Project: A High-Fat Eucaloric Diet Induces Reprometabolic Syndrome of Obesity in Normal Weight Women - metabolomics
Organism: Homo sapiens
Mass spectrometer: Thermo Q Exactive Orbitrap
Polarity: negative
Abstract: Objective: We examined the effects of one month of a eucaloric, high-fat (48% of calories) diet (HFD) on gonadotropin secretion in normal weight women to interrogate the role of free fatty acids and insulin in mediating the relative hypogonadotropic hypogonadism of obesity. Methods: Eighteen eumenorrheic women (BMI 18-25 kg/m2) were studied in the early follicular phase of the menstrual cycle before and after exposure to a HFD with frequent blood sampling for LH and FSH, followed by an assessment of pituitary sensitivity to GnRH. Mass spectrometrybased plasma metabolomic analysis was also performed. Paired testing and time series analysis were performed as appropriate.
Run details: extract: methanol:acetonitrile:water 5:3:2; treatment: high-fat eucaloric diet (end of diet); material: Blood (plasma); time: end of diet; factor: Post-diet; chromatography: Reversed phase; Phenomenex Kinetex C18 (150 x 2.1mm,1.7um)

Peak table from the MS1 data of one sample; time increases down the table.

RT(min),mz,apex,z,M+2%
2.90,75.007,9.9e4,-,-
2.90,389.284,7.9e4,-,-
2.90,858.527,7.5e4,-,-
2.90,92.013,7.4e4,-,-
2.90,862.434,7.3e4,-,-
2.90,696.471,6.7e4,-,-
2.90,831.676,6.0e4,-,-
2.90,587.340,4.7e4,-,-
2.91,341.270,1.6e5,-,-
2.91,614.359,1.1e5,-,-
2.91,593.374,8.5e4,-,-
2.91,157.122,8.2e4,-,-
2.91,366.268,8.2e4,-,-
2.91,534.355,7.6e4,-,-
2.91,132.899,7.1e4,-,-
2.91,221.121,6.9e4,-,-
2.92,239.060,7.0e4,-,-
2.93,141.029,6.8e4,-,-
2.94,240.108,6.0e4,-,-
2.95,116.924,2.2e5,-,-
2.96,128.024,9.3e4,-,-
2.96,211.099,8.9e4,-,-
2.96,242.176,8.2e4,-,-
2.96,473.386,7.6e4,-,-
2.96,96.044,6.6e4,-,-
2.96,121.028,3.7e5,-,-
2.96,134.054,3.3e5,-,-
2.96,178.061,3.0e5,-,-
2.96,140.045,2.6e5,-,-
2.96,192.077,1.4e5,-,-
2.96,94.028,1.2e5,-,-
2.96,178.081,8.8e4,-,-
2.96,273.111,7.2e4,-,-
2.96,189.097,6.8e4,-,-
2.96,92.013,5.8e4,-,-
2.97,187.098,2.8e5,-,-
2.97,213.097,1.1e5,-,-
2.97,136.070,8.9e4,-,-
2.97,271.095,5.4e4,-,-
2.98,323.221,2.9e5,-,-
2.98,203.105,1.5e5,-,-
2.98,337.237,9.5e4,-,-
2.98,185.070,8.1e4,-,-
2.98,145.038,7.2e4,-,-
2.98,196.072,6.5e4,-,-
2.98,191.093,3.5e5,-,-
2.98,160.070,2.6e5,-,-
2.98,174.066,2.4e5,-,-
2.98,170.071,2.0e5,-,-
2.98,193.073,1.7e5,-,-
2.98,144.019,1.6e5,-,-
2.98,215.093,1.6e5,-,-
2.98,192.088,1.3e5,-,-
2.98,151.070,1.3e5,-,-
2.98,156.031,1.2e5,-,-
2.98,164.093,1.1e5,-,-
2.98,111.038,9.7e4,-,-
2.98,167.035,9.3e4,-,-
2.98,315.254,9.2e4,-,-
2.98,171.030,9.0e4,-,-
2.98,285.111,8.1e4,-,-
2.98,83.032,6.5e4,-,-
2.99,186.086,9.6e4,-,-
2.99,295.143,8.6e4,-,-
2.99,93.019,6.3e4,-,-
3.00,101.034,9.2e4,-,-
3.00,309.122,8.9e4,-,-
3.00,334.154,7.7e4,-,-
3.00,559.471,6.7e4,-,-
3.01,230.105,2.6e5,-,-
3.01,84.019,1.5e5,-,-
3.01,217.073,1.4e5,-,-
3.01,240.089,1.3e5,-,-
3.01,67.950,1.2e5,-,-
3.01,159.050,6.4e4,-,-
3.02,585.487,3.5e5,-,-
3.02,229.084,3.4e5,-,-
3.02,381.174,2.9e5,-,-
3.02,255.100,2.8e5,-,-
3.02,151.061,2.4e5,-,-
3.02,265.148,2.3e5,-,-
3.02,695.466,2.3e5,1,-
3.02,755.642,2.3e5,-,-
3.02,87.839,1.8e5,-,-
3.02,270.111,1.7e5,-,-
3.02,217.084,1.7e5,-,-
3.02,890.466,1.6e5,-,-
3.02,135.944,1.6e5,-,-
3.02,379.297,1.5e5,-,-
3.02,232.084,1.4e5,-,-
3.02,833.620,1.4e5,-,-
3.02,721.482,1.3e5,-,-
3.02,178.073,1.3e5,-,-
3.02,140.939,1.2e5,-,-
3.02,258.100,1.2e5,-,-
3.02,112.998,1.1e5,-,-
3.02,415.308,1.1e5,-,-
3.02,206.068,1.1e5,-,-
3.02,834.509,1.1e5,-,-
3.02,746.514,1.0e5,-,-
3.02,392.310,1.0e5,-,-
3.02,220.084,1.0e5,-,-
3.02,306.123,9.7e4,-,-
3.02,175.073,9.6e4,-,-
3.02,750.543,9.5e4,-,-
3.02,168.077,8.8e4,-,-
3.02,421.167,8.6e4,-,-
3.02,144.922,8.3e4,-,-
3.02,126.066,7.6e4,-,-
3.02,297.153,2.5e5,-,-
3.02,180.033,2.2e5,-,-
3.02,317.226,2.2e5,-,-
3.02,400.297,1.8e5,-,-
3.02,341.270,1.6e5,-,-
3.02,363.252,1.1e5,-,-
3.02,294.111,1.0e5,-,-
3.02,344.138,9.2e4,-,-
3.02,724.529,8.3e4,-,-
3.02,749.532,8.3e4,-,-
3.02,129.054,7.2e4,-,-
3.03,256.132,1.0e5,-,-
3.03,84.021,1.1e5,-,-
3.03,228.108,9.8e4,-,-
3.03,141.066,8.6e4,-,-
3.05,131.009,2.3e5,-,-
3.05,121.014,1.5e5,-,-
3.05,139.061,9.6e4,-,-
3.05,141.029,8.5e4,-,-
3.05,149.035,8.2e4,-,-
3.05,186.086,7.3e4,-,-
3.05,117.931,7.2e4,-,-
3.05,145.038,6.6e4,-,-
3.05,244.120,6.5e4,-,-
3.05,295.143,8.4e4,-,-
3.05,534.355,7.8e4,-,-
3.06,74.023,8.7e4,-,-
3.06,329.289,7.7e4,-,-
3.06,186.067,5.7e4,-,-
3.06,255.137,5.2e4,-,-
3.06,207.088,8.1e4,-,-
3.06,271.095,5.6e4,-,-
3.07,117.931,8.1e4,-,-
3.07,521.393,4.7e4,-,-
3.08,834.509,6.9e4,-,-
3.09,657.336,9.4e4,-,-
3.09,688.582,5.9e4,-,-
3.09,149.054,1.4e5,-,-
3.09,175.081,9.3e4,-,-
3.09,258.100,8.8e4,-,-
3.09,200.077,8.8e4,-,-
3.09,189.097,8.6e4,-,-
3.09,124.058,8.5e4,-,-
3.09,238.093,8.1e4,-,-
3.09,232.120,7.5e4,-,-
3.09,92.013,7.3e4,-,-
3.09,217.854,6.4e4,-,-
3.09,749.533,6.3e4,-,-
3.10,159.942,5.0e4,-,-
3.10,341.270,4.9e4,-,-
3.11,117.931,7.7e4,-,-
3.12,106.028,1.0e5,-,-
3.12,106.047,7.3e4,-,-
3.12,493.390,7.9e4,-,-
3.12,220.084,7.4e4,-,-
3.12,126.066,5.6e4,-,-
3.13,294.111,6.2e4,-,-
3.13,539.432,8.1e4,-,-
3.14,96.044,8.0e4,-,-
3.15,270.252,9.8e4,-,-
3.15,109.014,9.3e4,-,-
3.15,259.095,7.2e4,-,-
3.15,74.023,5.8e4,-,-
3.15,106.047,8.9e4,-,-
3.16,834.509,5.1e4,-,-
3.16,217.854,7.8e4,-,-
3.17,116.924,3.4e5,-,-
3.18,79.016,9.9e4,-,-
3.18,116.923,3.8e5,-,-
3.18,425.364,1.8e5,-,-
3.18,593.374,1.0e5,-,-
3.18,598.371,1.0e5,-,-
3.18,217.120,7.6e4,-,-
3.18,189.097,7.5e4,-,-
3.18,534.355,7.1e4,-,-
3.19,257.116,2.2e5,-,-
3.19,205.966,1.3e5,-,-
3.19,318.122,1.1e5,-,-
3.19,106.028,1.1e5,-,-
3.19,238.093,1.1e5,-,-
3.19,176.065,1.1e5,-,-
3.19,764.516,9.3e4,-,-
3.19,359.149,9.0e4,-,-
3.19,294.111,8.9e4,-,-
3.19,321.122,8.3e4,-,-
3.19,200.077,8.2e4,-,-
3.19,346.154,8.0e4,-,-
3.20,185.070,8.9e4,-,-
3.21,144.922,8.2e4,-,-
3.21,116.934,7.8e4,-,-
3.21,215.057,5.9e4,-,-
